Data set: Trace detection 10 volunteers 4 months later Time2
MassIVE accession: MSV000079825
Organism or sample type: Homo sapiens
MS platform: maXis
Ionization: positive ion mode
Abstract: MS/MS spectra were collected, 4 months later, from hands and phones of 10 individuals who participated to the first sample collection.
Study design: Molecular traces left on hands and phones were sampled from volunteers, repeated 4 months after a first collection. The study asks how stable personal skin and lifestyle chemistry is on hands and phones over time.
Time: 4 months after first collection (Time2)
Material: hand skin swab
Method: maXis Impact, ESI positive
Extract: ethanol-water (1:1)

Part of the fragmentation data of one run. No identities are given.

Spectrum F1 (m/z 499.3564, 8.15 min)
strong (>30%): 133.0808 158.9616 177.1679 217.1477 226.9509 496.3355 496.8450 497.1968 497.3426 497.4331
medium (5-30%): 83.0441 113.1326 249.1842 297.0602 390.3438 425.3252 439.3132 464.2393

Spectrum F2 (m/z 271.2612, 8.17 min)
strong (>30%): 89.0565 118.0991 127.1490 131.1089 153.1341 184.8873 190.0043 201.1729 214.9856 229.2117 253.2088 271.2642
medium (5-30%): 97.0997 135.1133

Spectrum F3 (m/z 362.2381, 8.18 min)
strong (>30%): 362.2425
medium (5-30%): 90.9770 99.1186 149.0219 149.0463 167.0384 183.1190 226.9498 227.9509 237.1526 247.1301 262.2473 265.1527 268.2729 274.1528 315.2300 320.2623 356.7486

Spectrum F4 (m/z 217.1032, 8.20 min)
strong (>30%): 217.1019
medium (5-30%): 90.9709 156.0913

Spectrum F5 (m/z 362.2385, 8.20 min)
strong (>30%): 362.2413
medium (5-30%): 90.9795 99.1167 136.1076 149.0211 150.0247 167.0358 168.1773 226.9471 227.9539 247.1338 301.0937 315.1470 315.2177 339.2155 344.2263 360.2833 360.3513

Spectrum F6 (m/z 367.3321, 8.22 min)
strong (>30%): 105.0702 111.1180 111.8682 139.1477 145.0979 159.1185 200.1554 227.1810 301.2126 367.3359
medium (5-30%): 91.0564 95.0855 133.1034 147.1247 205.1958 213.1601 247.2416 333.3038

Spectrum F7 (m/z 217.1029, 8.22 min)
strong (>30%): 217.1054
medium (5-30%): 80.9464 90.9767 133.9386 158.9641 181.0889

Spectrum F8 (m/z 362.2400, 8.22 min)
strong (>30%): 362.2396
medium (5-30%): 89.0601 90.9748 92.9809 99.1148 100.1216 149.0251 158.9623 205.1531 207.1390 226.9516 226.9847 247.1346 287.2601 295.0878 343.2232 360.2838 360.3292

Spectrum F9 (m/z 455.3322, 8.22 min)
strong (>30%): 453.3333 455.3322
medium (5-30%): 113.0988 123.1152 137.1360 157.0878 200.9559 203.1341 212.2386 216.1489 231.2020 258.2184 341.8272 375.3600 385.1826 387.2947 452.9751 453.1911

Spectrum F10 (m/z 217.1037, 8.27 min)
strong (>30%): 217.1044
medium (5-30%): 80.9447 82.9445 90.9749 132.1550

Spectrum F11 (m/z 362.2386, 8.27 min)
strong (>30%): 90.9762 107.0853 149.0172 158.9662 226.9531 227.9546 323.2405 338.8573 360.3293
medium (5-30%): 162.9614 183.0064 230.0628 232.0655 251.0732 251.1173 305.1068 347.9668 355.9231

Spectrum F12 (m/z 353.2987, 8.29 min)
strong (>30%): 353.3025
medium (5-30%): 90.9786 99.0622 101.0397 137.1267 167.1879 223.1719 320.9292 331.2983 351.2702 351.3426
weak (<5%): 113.0777 184.9986 226.9488 282.2896 284.3297 307.2552 351.2224

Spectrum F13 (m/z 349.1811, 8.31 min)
strong (>30%): 349.1826
medium (5-30%): 90.9767 96.9860 128.1069 128.1452 136.1147 206.1834 215.0267 236.1976 301.1527 307.6633 319.1346 321.3095 347.3020
weak (<5%): 347.1870

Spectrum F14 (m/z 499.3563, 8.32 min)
strong (>30%): 499.3617
medium (5-30%): 135.1158 137.1150 158.9605 226.9496 268.2798 362.9268 441.3220 459.3280 460.3226 497.3554
weak (<5%): 90.9710 240.9067 308.2291 367.3558 415.2371 430.9082 461.2681

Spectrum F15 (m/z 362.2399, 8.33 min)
strong (>30%): 90.9755 362.2404
medium (5-30%): 149.0222 226.9507 344.2414 345.2317 360.2950 360.3592
weak (<5%): 150.8328 177.0990

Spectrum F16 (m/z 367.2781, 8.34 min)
strong (>30%): 95.0844 107.9622 111.1137 125.1329 159.1172 184.8901 219.2084 233.2308 295.2928 301.2114 302.2243 315.3063 321.3106 348.6979 350.3540 365.1336 365.1695 365.2675

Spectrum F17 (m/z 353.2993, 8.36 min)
strong (>30%): 353.3006
medium (5-30%): 90.9745 97.0975 100.0775 157.1072 193.1748 218.9215 278.1609 285.2523 299.2691 313.2984 314.2815 331.3015 332.3008 350.9677 351.2004 351.2288 351.3459

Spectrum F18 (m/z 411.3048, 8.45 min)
strong (>30%): 411.3091
medium (5-30%): 82.0226 107.0852 183.1058 197.1317 216.9250 301.1460 322.3141 338.3394 339.3517 341.2903 348.3315 353.2582 367.3641 371.1619 376.3078 377.6849 409.3403

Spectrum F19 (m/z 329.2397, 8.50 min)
strong (>30%): 329.2432
medium (5-30%): 95.0805 108.0863 233.0849 261.1078 267.2863 268.2699 282.1255 282.2809 283.2866 285.2765 286.2750 286.2802 287.2733 289.1482 307.1572 327.1554 327.2562

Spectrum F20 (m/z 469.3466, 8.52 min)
strong (>30%): 469.3496
medium (5-30%): 113.1260 135.1086 142.1283 177.1066 179.1785 193.1223 226.2501 239.2287 265.9697 291.1855 376.3172 388.3206 466.8206 466.8523 467.2998 467.3690 467.3759

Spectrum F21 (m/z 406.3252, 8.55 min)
strong (>30%): 360.3230 406.3297
medium (5-30%): 89.9336 110.1047 139.1170 203.0232 267.2633 306.1497 327.2631 361.3224 365.1273 367.1647 404.3048
weak (<5%): 214.0033 255.2142 367.3363 374.2959 385.2367

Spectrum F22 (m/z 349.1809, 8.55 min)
strong (>30%): 349.1841
medium (5-30%): 210.1832 231.1078 300.3102 304.2624 347.1829
weak (<5%): 135.1203 200.9527 207.2075 261.1494 283.1364 308.2636 324.2960 324.3426 347.2459 347.2941

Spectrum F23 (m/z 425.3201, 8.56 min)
strong (>30%): 425.3234
medium (5-30%): 423.3097
weak (<5%): 113.0671 139.0750 153.1639 175.1130 175.1446 190.9991 193.1228 193.1588 213.1689 231.2202 232.2139 241.1911 301.2090 336.3375 367.3332 385.2374

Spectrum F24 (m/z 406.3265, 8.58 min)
strong (>30%): 406.3304
medium (5-30%): 203.1824 270.9825 294.9306 308.9005 325.2829 360.3253 360.9642 361.3311 362.3381 363.8551 364.8580 365.0024 366.2927 367.2645 383.7116 401.8224 404.2236

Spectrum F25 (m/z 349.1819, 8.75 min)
strong (>30%): 349.1819
medium (5-30%): 109.0985 177.1679 304.2587 315.1933 323.3187 331.3301
weak (<5%): 310.2029 316.0242 347.6693

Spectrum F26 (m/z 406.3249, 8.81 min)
strong (>30%): 406.3299
medium (5-30%): 85.1006 127.1512 135.0139 150.0223 216.9276 331.3008 349.1809 360.3195 361.3263 362.3337 365.1958 374.3076 404.2069 404.3150
weak (<5%): 404.3590

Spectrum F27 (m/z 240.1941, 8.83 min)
strong (>30%): 240.1971
medium (5-30%): 125.0913 152.1014 152.1186 161.9538 181.1605 198.1245

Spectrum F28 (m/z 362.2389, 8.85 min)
strong (>30%): 226.9507 362.2411
medium (5-30%): 90.9775 136.1122 158.9634 176.9743 183.0677 216.8864 221.1572 227.9555 294.9299 360.3209 360.3783
weak (<5%): 159.9641 227.8997 237.0697 296.0863

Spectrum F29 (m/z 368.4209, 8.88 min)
strong (>30%): 368.4261
medium (5-30%): 85.1081 91.0659 111.1095 150.1297 151.1263 165.0102 211.1772 252.8862 278.1848 324.3286 325.2181 326.9828 329.2648 345.1579 350.2681 366.1515 366.3152

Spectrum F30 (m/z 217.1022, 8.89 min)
strong (>30%): 217.1056
medium (5-30%): 80.9500 82.9426 90.9805 107.9664
weak (<5%): 204.0143

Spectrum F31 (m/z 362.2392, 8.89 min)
strong (>30%): 226.9512 362.2427
medium (5-30%): 90.9753 98.9837 118.8379 157.0877 158.9639 159.9707 184.1791 228.9559 235.0946 240.0540 294.9329 296.8681 349.1849 360.3307
weak (<5%): 224.7801 232.0530

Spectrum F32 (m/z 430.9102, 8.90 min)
strong (>30%): 226.9504 429.2997
medium (5-30%): 90.9748 158.9624 162.9408 164.1446 209.9036 227.9451 235.7389 294.9338 297.1699 302.2866 318.7045 325.3078 360.3177 362.9223 364.9223 429.3065

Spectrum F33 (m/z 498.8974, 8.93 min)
strong (>30%): 158.9625 226.9497 497.3881
medium (5-30%): 109.0588 161.1064 167.0049 226.0108 252.8699 289.3479 293.7145 294.9437 315.2246 361.3228 369.2726 428.9005 430.9089 431.9229 497.2183

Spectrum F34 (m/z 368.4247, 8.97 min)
strong (>30%): 368.4266
medium (5-30%): 105.0702 158.9666 197.1483 197.1930 301.2079 320.2519 320.8612 329.2466 351.2110 366.2351
weak (<5%): 255.2304 323.2077 341.2900

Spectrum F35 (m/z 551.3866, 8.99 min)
strong (>30%): 142.9396 551.3881
medium (5-30%): 109.0972 135.1111 142.8745 155.9895 218.9256 239.1280 241.1383 314.2742 482.2480 511.2798 511.3412 516.8555 527.6756 535.5959 549.4056 549.4384

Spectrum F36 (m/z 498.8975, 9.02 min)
strong (>30%): 90.9762 158.9627 226.9528 441.3000 497.3806
medium (5-30%): 81.0717 121.1027 136.1146 161.0181 227.9506 228.9546 278.8853 353.2388 362.9247 363.9380 430.9190 435.3256 496.3934

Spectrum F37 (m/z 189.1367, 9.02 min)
strong (>30%): 189.1358
medium (5-30%): 80.9481 121.9782 143.1362 147.9308 149.1217
weak (<5%): 121.9628

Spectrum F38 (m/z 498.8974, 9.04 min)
strong (>30%): 226.9501
medium (5-30%): 90.9755 149.0149 156.1363 159.9644 227.9516 233.0759 265.9638 294.9332 362.9222 382.3248 429.3241 442.3026 457.3082 468.8002 496.3053 497.3826 497.3881

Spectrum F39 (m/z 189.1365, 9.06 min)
strong (>30%): 189.1392
medium (5-30%): 96.0005 106.9100 108.9133 147.0798

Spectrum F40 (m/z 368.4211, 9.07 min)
strong (>30%): 368.4237
medium (5-30%): 135.1109 169.0326 181.1581 187.1428 289.1515 300.1204 301.2017 318.1003 325.1745 332.2031 366.1279 366.3945

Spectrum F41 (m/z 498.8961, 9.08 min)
strong (>30%): 158.9645 226.9522 294.9346
medium (5-30%): 90.9757 118.9659 184.8847 311.2974 326.2524 362.9242 365.1352 375.2055 403.2395 430.9041 431.3487 442.3090 469.9167 496.8062 497.3654

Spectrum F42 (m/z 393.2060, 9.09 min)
strong (>30%): 393.2099
medium (5-30%): 149.0246 218.9226 226.9576 255.9303 255.9621 325.0134 325.2718 365.3177 391.3239

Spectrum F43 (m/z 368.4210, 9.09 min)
strong (>30%): 368.4255
medium (5-30%): 95.0890 98.9183 184.8847 238.2543 252.8734 252.9715 253.1456 299.1458 302.2138 302.9858 327.2274 334.3108 337.2868 350.8455 351.2407
weak (<5%): 301.2148

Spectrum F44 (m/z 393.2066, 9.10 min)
strong (>30%): 393.2081
medium (5-30%): 117.0722 154.1658 186.0642 205.0395 216.9195 262.9867 298.1630 305.2843 318.2719 325.1794 364.6837 391.1945 391.2457 391.3205
weak (<5%): 363.4116

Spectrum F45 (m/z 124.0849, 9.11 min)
strong (>30%): 101.8618 105.9521 108.0763

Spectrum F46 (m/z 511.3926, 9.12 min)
strong (>30%): 511.3950
medium (5-30%): 90.9749 101.0558 142.9399 378.3430 441.3009 442.3037 443.3142
weak (<5%): 93.0692 150.1396 184.8931 242.9315 291.8083 306.8980 315.1583 380.2189 408.4241 455.8731

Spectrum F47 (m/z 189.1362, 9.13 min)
strong (>30%): 149.1200 189.1391
medium (5-30%): 106.9041 119.9755 120.9650 134.1000 149.9287 165.9577 175.9490

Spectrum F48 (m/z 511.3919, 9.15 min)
strong (>30%): 511.3976
medium (5-30%): 142.9389 216.9231 260.8954 265.9603 441.2970 442.2837 443.3173 444.3789 467.9813 471.7820 479.3250 503.4688
weak (<5%): 129.9856 317.1925 378.8921 463.1161 509.3352

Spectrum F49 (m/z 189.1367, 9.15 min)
strong (>30%): 189.1367
medium (5-30%): 108.9010 134.0951 147.9380 149.1176 165.9342
weak (<5%): 101.0556 174.1029

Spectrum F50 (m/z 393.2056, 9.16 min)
strong (>30%): 393.2062
medium (5-30%): 111.9249 139.0349 149.0464 154.1208 158.9589 191.0675 219.1523 226.9425 281.1701 327.2236 337.1185 362.3035 389.9779 391.1893 391.3220
weak (<5%): 208.9271 353.1042

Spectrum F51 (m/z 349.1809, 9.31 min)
strong (>30%): 349.1839
medium (5-30%): 82.9390 99.0887 347.1651
weak (<5%): 108.9115 123.1130 135.1182 137.1384 139.1196 235.9256 247.2404 254.2459 333.1986

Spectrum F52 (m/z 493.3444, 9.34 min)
strong (>30%): 171.0077 218.9209 223.8591 226.9561 267.1498 294.9441 320.8649 327.2671 327.2995 328.2600 349.2520 417.3487 425.1382 453.3478 455.3075 490.3113 491.2355 491.3841

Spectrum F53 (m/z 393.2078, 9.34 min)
strong (>30%): 393.2127
medium (5-30%): 120.9912 158.9641 167.0386 190.9220 194.1557 218.9139 219.1083 226.9545 265.2243 265.9476 267.1563 279.1250 368.1153 377.3058 391.1938 391.2448 391.3235

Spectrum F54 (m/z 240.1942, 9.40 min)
strong (>30%): 181.1581 240.1951
medium (5-30%): 158.9768 216.0495 222.1681

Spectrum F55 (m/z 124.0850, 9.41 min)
strong (>30%): 124.0855
medium (5-30%): 83.0605 104.9622 105.9519 114.9712 121.9630

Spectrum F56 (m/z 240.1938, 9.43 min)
strong (>30%): 240.1975
medium (5-30%): 99.0728 111.1158 152.1160 181.1638 184.1332 223.1747
weak (<5%): 235.8918

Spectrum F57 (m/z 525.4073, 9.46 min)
strong (>30%): 523.8812 525.4141
medium (5-30%): 102.0907 115.0800 158.9616 230.9932 261.1305 263.1411 388.8512 430.9275 463.3951 476.4107 485.2479 492.4998 502.6794 522.3543 522.8571 523.3712

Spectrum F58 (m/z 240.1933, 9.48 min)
strong (>30%): 83.0841 128.1025 129.9904 137.1338 167.8810 173.0125 181.1552 182.1672 196.0964 199.0842 221.1134
medium (5-30%): 165.1638

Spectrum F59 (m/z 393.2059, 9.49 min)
strong (>30%): 90.9787 149.0175 158.9542 167.0362 189.1443 207.1335 240.0089 255.9338 260.8316 291.3053 322.0213 322.2606 362.3080 389.9393 391.3200
medium (5-30%): 226.9478 391.2491

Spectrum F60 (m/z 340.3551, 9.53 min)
strong (>30%): 340.3569
medium (5-30%): 81.0681 102.0885 114.0870 126.0918 130.1262 135.1212 177.1676 216.9333 217.0799 228.9676 270.2846 299.1868 303.3181 322.3276 333.3686 338.2447 338.3358
